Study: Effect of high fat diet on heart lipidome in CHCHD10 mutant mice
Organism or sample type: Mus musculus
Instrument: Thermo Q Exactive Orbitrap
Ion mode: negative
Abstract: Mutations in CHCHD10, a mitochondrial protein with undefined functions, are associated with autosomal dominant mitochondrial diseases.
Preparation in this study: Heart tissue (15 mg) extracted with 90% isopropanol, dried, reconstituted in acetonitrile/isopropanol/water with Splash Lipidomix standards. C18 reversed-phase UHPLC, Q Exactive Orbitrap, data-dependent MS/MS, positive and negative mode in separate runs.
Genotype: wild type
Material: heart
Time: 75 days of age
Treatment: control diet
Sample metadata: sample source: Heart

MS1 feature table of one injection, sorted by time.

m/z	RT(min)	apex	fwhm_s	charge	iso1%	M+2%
849.3555	7.78	4.9e4	11	-	-	-
554.2426	7.78	4.7e4	12	-	-	-
1059.6022	7.78	4.6e4	4	-	-	-
1136.5678	7.78	4.6e4	9	-	-	-
607.1718	7.78	4.4e4	8	-	-	-
538.2682	7.80	3.7e5	11	1	34	38
564.2704	7.80	3.3e5	11	-	-	-
1051.5963	7.80	3.0e5	7	1	56	18
684.2724	7.80	2.9e5	12	1	33	13
678.2553	7.80	2.3e5	9	1	34	-
632.2587	7.80	2.0e5	11	-	-	-
1068.5859	7.80	2.0e5	8	1	45	-
581.2612	7.80	1.5e5	11	1	28	-
621.2376	7.80	1.4e5	8	-	-	-
1464.9240	7.80	1.4e5	7	-	-	-
668.2559	7.80	1.3e5	11	1	29	-
283.2634	7.80	1.2e5	9	1	21	-
1119.5860	7.80	1.2e5	7	1	58	-
628.2395	7.80	1.1e5	8	1	30	53
1046.6017	7.80	1.1e5	7	1	38	-
1045.5794	7.80	1.1e5	8	-	-	-
827.3735	7.80	9.0e4	11	-	-	-
570.2790	7.80	7.7e4	7	-	-	-
1041.5676	7.80	7.7e4	8	1	57	52
1014.5382	7.80	6.8e4	8	1	68	-
543.3049	7.80	6.8e4	8	-	-	-
1113.5676	7.80	6.8e4	6	1	55	-
648.2216	7.80	6.7e4	11	-	-	-
674.2431	7.80	6.5e4	13	1	20	-
1166.9922	7.80	5.8e4	11	-	-	-
761.2084	7.80	5.6e4	9	1	60	-
623.2460	7.80	5.2e4	12	-	-	-
1084.5563	7.80	4.8e4	8	-	-	-
480.0278	7.80	4.8e4	6	-	-	-
600.2691	7.82	2.9e5	12	1	32	4
633.2769	7.82	2.5e5	12	1	29	-
606.2562	7.82	1.3e5	12	1	41	36
685.2456	7.82	7.2e4	13	-	-	-
1067.5692	7.82	5.8e4	9	-	-	-
695.2458	7.82	5.2e4	11	-	-	-
